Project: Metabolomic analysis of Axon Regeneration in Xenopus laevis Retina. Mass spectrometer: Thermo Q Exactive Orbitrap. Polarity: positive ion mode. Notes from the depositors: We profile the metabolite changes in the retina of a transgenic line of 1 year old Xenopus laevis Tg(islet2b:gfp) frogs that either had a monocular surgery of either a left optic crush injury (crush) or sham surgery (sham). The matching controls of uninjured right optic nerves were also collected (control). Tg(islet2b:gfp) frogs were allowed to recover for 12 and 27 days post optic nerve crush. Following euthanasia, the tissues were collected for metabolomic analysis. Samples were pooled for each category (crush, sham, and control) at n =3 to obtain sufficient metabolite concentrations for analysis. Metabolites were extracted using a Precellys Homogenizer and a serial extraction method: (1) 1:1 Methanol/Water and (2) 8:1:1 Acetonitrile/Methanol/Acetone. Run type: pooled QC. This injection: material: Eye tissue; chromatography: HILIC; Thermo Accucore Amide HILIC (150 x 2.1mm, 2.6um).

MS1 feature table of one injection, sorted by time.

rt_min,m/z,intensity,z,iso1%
2.23,669.416,1.1e5,-,-
2.23,600.466,1.1e5,-,-
2.23,708.509,1.1e5,-,-
2.23,472.274,1.1e5,-,-
2.23,206.102,1.0e5,-,-
2.23,673.339,1.0e5,-,-
2.23,138.091,9.9e4,-,-
2.23,586.451,9.8e4,-,-
2.23,511.084,9.7e4,-,-
2.23,436.263,9.7e4,-,-
2.26,429.372,2.5e5,-,-
2.26,82.053,1.1e5,-,-
2.26,97.040,9.2e4,-,-
2.26,360.237,7.6e4,-,-
2.38,894.572,7.3e4,-,-
2.40,460.310,8.7e5,-,-
2.40,421.316,4.9e5,-,-
2.40,541.261,4.0e5,-,-
2.40,472.362,3.2e5,-,-
2.40,526.430,3.0e5,-,-
2.40,449.348,2.8e5,-,-
2.40,481.240,2.8e5,-,-
2.40,581.365,2.4e5,-,-
2.40,114.066,2.4e5,-,-
2.40,525.287,2.3e5,-,-
2.40,796.540,2.0e5,-,-
2.40,342.101,1.8e5,-,-
2.40,570.456,1.8e5,-,-
2.40,468.388,1.6e5,-,-
2.40,403.192,1.6e5,-,-
2.40,614.482,1.4e5,-,-
2.40,569.313,1.3e5,-,-
2.40,386.237,1.1e5,-,-
2.42,708.488,9.7e5,1,40
2.42,166.072,9.7e5,-,-
2.42,114.128,9.5e5,-,-
2.42,233.078,9.2e5,-,-
2.42,342.336,9.1e5,1,17
2.42,414.336,9.1e5,1,30
2.42,119.085,9.0e5,-,-
2.42,288.289,8.9e5,-,-
2.42,244.190,8.8e5,-,-
2.42,310.222,8.7e5,-,-
2.42,222.170,8.7e5,-,-
2.42,698.422,8.5e5,1,50
2.42,97.076,8.4e5,-,-
2.42,285.327,8.4e5,-,-
2.42,82.053,8.4e5,-,-
2.42,111.055,8.4e5,-,-
2.42,376.357,8.3e5,-,-
2.42,155.118,7.8e5,-,-
2.42,296.294,7.5e5,-,-
2.42,148.097,7.5e5,-,-
2.42,387.086,7.5e5,-,-
2.42,608.384,7.4e5,1,28
2.42,437.235,7.3e5,1,18
2.42,338.260,7.3e5,-,-
2.42,220.090,7.0e5,-,-
2.42,153.138,7.0e5,-,-
2.42,497.235,7.0e5,1,17
2.42,146.980,6.9e5,-,-
2.42,597.339,6.9e5,1,29
2.42,167.093,6.9e5,-,-
2.42,193.133,6.8e5,-,-
2.42,372.242,6.8e5,1,17
2.42,326.216,6.8e5,-,-
2.42,378.197,6.8e5,-,-
2.42,359.222,6.7e5,-,-
2.42,393.188,6.7e5,-,-
2.42,478.292,6.7e5,1,35
2.42,173.107,6.6e5,-,-
2.42,460.268,6.6e5,1,36
2.42,277.077,6.5e5,-,-
2.42,158.154,6.4e5,-,-
2.42,220.206,6.4e5,-,-
2.42,121.974,6.3e5,-,-
2.42,97.040,6.3e5,-,-
2.42,342.263,6.3e5,-,-
2.42,330.315,6.2e5,-,-
2.42,283.174,6.1e5,-,-
2.42,483.164,6.0e5,-,-
2.42,313.198,5.9e5,-,-
2.42,303.120,5.8e5,-,-
2.42,301.075,5.8e5,-,-
2.42,252.144,5.8e5,-,-
2.42,200.237,5.8e5,-,-
2.42,331.208,5.8e5,-,-
2.42,437.214,5.7e5,-,-
2.42,400.305,5.7e5,-,-
2.42,652.410,5.6e5,1,36
2.42,129.139,5.6e5,-,-
2.42,553.312,5.5e5,1,31
2.42,599.389,5.5e5,1,46
2.42,752.514,5.5e5,1,24
2.42,742.448,5.4e5,1,34
2.42,371.091,5.4e5,-,-
2.42,228.232,5.3e5,-,-
2.42,150.127,5.3e5,-,-
2.42,202.180,5.2e5,-,-
2.42,210.133,5.2e5,-,-
2.42,140.068,5.2e5,-,-
2.42,631.300,5.1e5,-,-
2.42,179.063,5.1e5,-,-
2.42,188.164,5.1e5,-,-
2.42,641.365,5.0e5,1,39
2.42,393.285,4.9e5,-,-
2.42,493.312,4.9e5,1,27
2.42,101.108,4.9e5,-,-
2.42,71.082,4.8e5,-,-
2.42,106.065,4.8e5,-,-
2.42,94.066,4.7e5,-,-
2.42,255.156,4.7e5,-,-
2.42,434.266,4.7e5,-,-
2.42,449.286,4.7e5,-,-
2.42,159.113,4.6e5,-,-
2.42,123.055,4.5e5,-,-
2.42,206.102,4.5e5,-,-
2.42,685.391,4.5e5,1,27
2.42,696.436,4.4e5,1,28
2.42,495.089,4.4e5,-,-
2.42,602.373,4.4e5,-,-
2.42,587.273,4.3e5,-,-
2.42,481.261,4.3e5,-,-
2.42,362.247,4.3e5,-,-
2.42,122.096,4.2e5,-,-
2.42,537.338,4.2e5,-,-
2.42,108.081,4.2e5,-,-
2.42,218.190,4.2e5,-,-
2.42,172.979,4.1e5,-,-
2.42,340.320,4.1e5,-,-
2.42,139.050,4.1e5,-,-
2.42,280.190,4.1e5,-,-
2.42,106.086,4.1e5,-,-
2.42,405.052,4.0e5,-,-
2.42,136.112,4.0e5,-,-
2.42,240.967,4.0e5,-,-
2.42,291.216,4.0e5,-,-
2.42,230.247,4.0e5,-,-
2.42,90.092,4.0e5,-,-
2.42,675.326,3.9e5,-,-
2.42,509.286,3.9e5,-,-
2.42,438.378,3.9e5,-,-
2.42,349.162,3.9e5,-,-
2.42,138.091,3.8e5,-,-
2.42,336.273,3.7e5,-,-
2.42,334.286,3.7e5,-,-
2.42,186.185,3.7e5,-,-
2.42,527.273,3.7e5,-,-
2.42,190.086,3.6e5,-,-
2.42,504.337,3.6e5,-,-
2.42,646.399,3.6e5,-,-
2.42,174.149,3.6e5,-,-
2.42,336.243,3.6e5,-,-
2.42,333.188,3.6e5,-,-
2.42,276.268,3.5e5,-,-
2.42,690.425,3.5e5,-,-
2.42,543.247,3.5e5,-,-
2.42,576.431,3.5e5,-,-
2.42,428.336,3.5e5,-,-
2.42,144.138,3.5e5,-,-
2.42,138.066,3.5e5,-,-
2.42,91.054,3.4e5,-,-
2.42,278.067,3.4e5,-,-
2.42,557.178,3.3e5,-,-
2.42,483.247,3.3e5,-,-
2.42,156.042,3.3e5,-,-
2.42,571.299,3.3e5,-,-
2.42,302.284,3.3e5,-,-
2.42,172.169,3.3e5,-,-
2.42,286.310,3.3e5,-,-
2.42,482.404,3.2e5,-,-
2.42,786.475,3.1e5,1,51
2.42,232.205,3.1e5,-,-
2.42,347.130,3.1e5,-,-
2.42,190.107,3.1e5,-,-
2.42,193.181,3.0e5,-,-
2.42,594.296,3.0e5,-,-
2.42,358.227,2.9e5,-,-
2.42,155.154,2.9e5,-,-
2.42,506.323,2.9e5,-,-
2.42,558.347,2.9e5,-,-
2.42,340.257,2.9e5,-,-
2.42,350.166,2.9e5,-,-
2.42,615.326,2.9e5,-,-
2.42,635.365,2.8e5,-,-
2.42,134.096,2.8e5,-,-
2.42,585.287,2.8e5,-,-
2.42,254.190,2.8e5,-,-
2.42,254.284,2.8e5,-,-
2.42,452.321,2.8e5,-,-
2.42,209.201,2.7e5,-,-
2.42,740.462,2.7e5,-,-
2.42,511.085,2.7e5,-,-
2.42,394.352,2.7e5,-,-
2.42,362.304,2.7e5,-,-
2.42,421.240,2.6e5,-,-
2.42,242.247,2.6e5,-,-
2.42,405.260,2.6e5,-,-
2.42,428.257,2.6e5,-,-
2.42,280.299,2.6e5,-,-
2.42,213.232,2.5e5,-,-
2.42,462.297,2.5e5,-,-
2.42,286.273,2.5e5,-,-
2.42,516.388,2.5e5,-,-
2.42,342.211,2.5e5,-,-
2.42,430.243,2.5e5,-,-
2.42,214.216,2.4e5,-,-
2.42,734.452,2.4e5,-,-
2.42,377.214,2.4e5,-,-
2.42,303.141,2.4e5,-,-
2.42,206.190,2.4e5,-,-
2.42,625.390,2.4e5,-,-
2.42,391.192,2.3e5,-,-
2.42,287.146,2.3e5,-,-
2.42,536.364,2.3e5,-,-
2.42,479.094,2.2e5,-,-
2.42,589.270,2.2e5,-,-
2.42,424.362,2.2e5,-,-
2.42,394.323,2.2e5,-,-
2.42,74.096,2.2e5,-,-
2.42,512.414,2.1e5,-,-
2.42,729.417,2.1e5,-,-
2.42,380.336,2.1e5,-,-
2.42,122.081,2.0e5,-,-
2.42,116.143,2.0e5,-,-
2.42,356.264,2.0e5,-,-
2.42,356.315,2.0e5,-,-
2.42,370.367,2.0e5,-,-
2.42,74.096,2.0e5,-,-
2.42,366.321,1.9e5,-,-
2.42,429.372,1.9e5,-,-
2.42,294.227,1.9e5,-,-
2.42,230.211,1.9e5,-,-
2.42,417.208,1.9e5,-,-
2.42,548.362,1.9e5,-,-
2.42,390.335,1.9e5,-,-
2.44,633.296,1.7e5,-,-
2.44,440.357,1.1e5,-,-
2.45,102.055,4.9e5,-,-
2.45,119.085,4.0e5,-,-
2.45,719.351,3.3e5,-,-
2.45,332.320,2.8e5,-,-
2.45,763.377,2.1e5,-,-
2.45,514.322,2.0e5,-,-
2.45,454.373,1.9e5,-,-
2.45,556.441,1.6e5,-,-
2.45,542.425,1.6e5,-,-
2.45,550.349,1.6e5,-,-
2.45,498.399,1.6e5,-,-
2.45,560.414,1.5e5,-,-
2.45,669.417,1.4e5,-,-
2.45,295.088,1.4e5,-,-
2.45,484.383,1.4e5,-,-
2.45,569.345,1.3e5,-,-
2.45,461.314,1.2e5,-,-
2.45,600.466,1.2e5,-,-
2.52,836.520,9.2e5,1,52
2.52,314.304,8.5e5,-,-
2.52,453.208,8.3e5,-,-
2.52,488.357,8.2e5,-,-
2.52,321.130,8.2e5,-,-
2.52,303.120,7.0e5,-,-
2.52,270.315,7.0e5,-,-
2.52,342.336,6.9e5,1,25
2.52,132.102,6.8e5,-,-
2.52,597.338,6.7e5,-,-
2.52,369.427,6.7e5,-,-
2.52,374.340,6.7e5,1,26
2.52,320.288,6.6e5,-,-
2.52,154.072,6.4e5,-,-
2.52,178.072,6.3e5,-,-
2.52,288.289,6.2e5,1,19
2.52,312.289,5.9e5,-,-
2.52,388.240,5.7e5,1,22
2.52,366.291,5.7e5,1,23
2.52,121.016,5.6e5,-,-
2.52,631.299,5.3e5,-,-
2.52,242.283,5.2e5,-,-
2.52,296.294,5.0e5,-,-
2.52,155.144,5.0e5,-,-
2.52,553.312,5.0e5,-,-
2.52,414.335,4.9e5,-,-
2.52,599.388,4.7e5,-,-
2.52,393.187,4.7e5,-,-
2.52,277.104,4.7e5,-,-
2.52,239.148,4.4e5,-,-
2.52,132.003,4.4e5,-,-
2.52,587.273,4.3e5,-,-
2.52,116.107,4.1e5,-,-
2.52,368.351,4.0e5,-,-
2.52,641.364,3.9e5,-,-
2.52,160.133,3.8e5,-,-
2.52,91.054,3.7e5,-,-
2.52,306.306,3.6e5,-,-
2.52,233.078,3.6e5,-,-
2.52,338.260,3.6e5,-,-
2.52,543.247,3.5e5,-,-
2.52,685.390,3.5e5,1,61
2.52,349.328,3.5e5,-,-
2.52,115.123,3.5e5,-,-
2.52,493.312,3.4e5,-,-
2.52,541.260,3.4e5,-,-
2.52,437.213,3.3e5,-,-
2.52,675.325,3.3e5,-,-
2.52,360.237,3.2e5,-,-
2.52,393.285,3.1e5,-,-
2.52,340.320,3.1e5,-,-
2.52,327.380,3.1e5,-,-
2.52,729.416,3.0e5,-,-
2.52,215.125,3.0e5,-,-
2.52,316.320,3.0e5,-,-
2.52,218.190,2.9e5,-,-
2.52,481.239,2.9e5,-,-
2.52,313.365,2.9e5,-,-
2.52,71.082,2.9e5,-,-
2.52,119.085,2.9e5,-,-
2.52,400.304,2.9e5,-,-
2.52,509.286,2.9e5,-,-
2.52,449.286,2.7e5,-,-
2.52,581.364,2.3e5,-,-
2.52,612.366,2.3e5,-,-
2.52,330.314,2.3e5,-,-
2.52,234.204,2.3e5,-,-
2.52,153.138,2.3e5,-,-
2.52,571.299,2.2e5,-,-
2.52,319.281,2.2e5,-,-
2.52,313.197,2.2e5,-,-
2.52,482.403,2.1e5,-,-
2.52,585.287,2.0e5,-,-
2.52,394.212,2.0e5,-,-
2.52,615.325,2.0e5,-,-
2.52,633.296,2.0e5,-,-
2.52,302.283,1.9e5,-,-
2.52,646.399,1.9e5,-,-
2.52,677.322,1.9e5,-,-
2.52,91.054,1.8e5,-,-
2.52,659.351,1.8e5,-,-
2.52,230.247,1.8e5,-,-
2.52,438.378,1.7e5,-,-
2.52,864.550,1.7e5,1,71
2.52,287.146,1.7e5,-,-
2.52,156.042,1.7e5,-,-
2.52,254.189,1.6e5,-,-
2.52,743.450,1.6e5,-,-
2.52,498.398,1.6e5,-,-
2.52,428.257,1.5e5,-,-
2.52,202.180,1.5e5,-,-
2.52,690.425,1.5e5,-,-
2.52,763.377,1.5e5,-,-
2.52,445.334,1.4e5,-,-
2.52,229.271,1.4e5,-,-
2.52,479.094,1.4e5,-,-
2.52,87.707,1.4e5,-,-
2.52,550.627,1.3e5,-,-
2.52,410.346,1.3e5,-,-
2.52,669.416,1.3e5,-,-
2.52,562.415,1.3e5,-,-
2.52,424.362,1.3e5,-,-
2.52,430.263,1.3e5,-,-
2.52,314.324,1.3e5,-,-
2.52,378.241,1.3e5,-,-
2.52,511.084,1.2e5,-,-
2.52,228.232,1.1e5,-,-
2.52,778.477,1.1e5,-,-
2.52,321.297,1.1e5,-,-
2.52,830.499,1.1e5,-,-
2.52,168.157,1.1e5,-,-
2.52,336.310,8.7e4,-,-
2.52,87.710,8.5e4,-,-
2.52,301.292,8.2e4,-,-
2.52,784.487,7.9e4,-,-
2.65,348.325,9.8e5,1,25
2.65,118.086,9.6e5,-,-
2.65,326.377,9.5e5,1,17
2.65,353.144,9.3e5,1,22
2.65,298.346,9.1e5,1,20
2.65,141.138,9.1e5,-,-
2.65,261.130,8.9e5,-,-
2.65,240.180,8.8e5,1,10
2.65,305.156,8.7e5,1,15
2.65,312.362,7.9e5,1,24
2.65,195.122,7.8e5,-,-
2.65,180.059,7.5e5,-,-
2.65,288.289,7.4e5,-,-
2.65,118.123,7.2e5,-,-
2.65,340.393,7.1e5,1,23
2.65,318.278,6.8e5,1,20
2.65,314.304,6.6e5,1,20
2.65,299.305,6.5e5,1,14
2.65,271.274,6.4e5,-,-
2.65,270.315,6.4e5,1,24
2.65,313.320,6.3e5,-,-
2.65,372.258,6.2e5,1,19
2.65,365.156,6.2e5,1,16
2.65,69.045,6.2e5,-,-
2.65,328.232,6.2e5,1,13
2.65,303.120,6.1e5,-,-
2.65,576.409,6.0e5,1,39
2.65,310.221,6.0e5,1,16
2.65,285.289,6.0e5,1,18
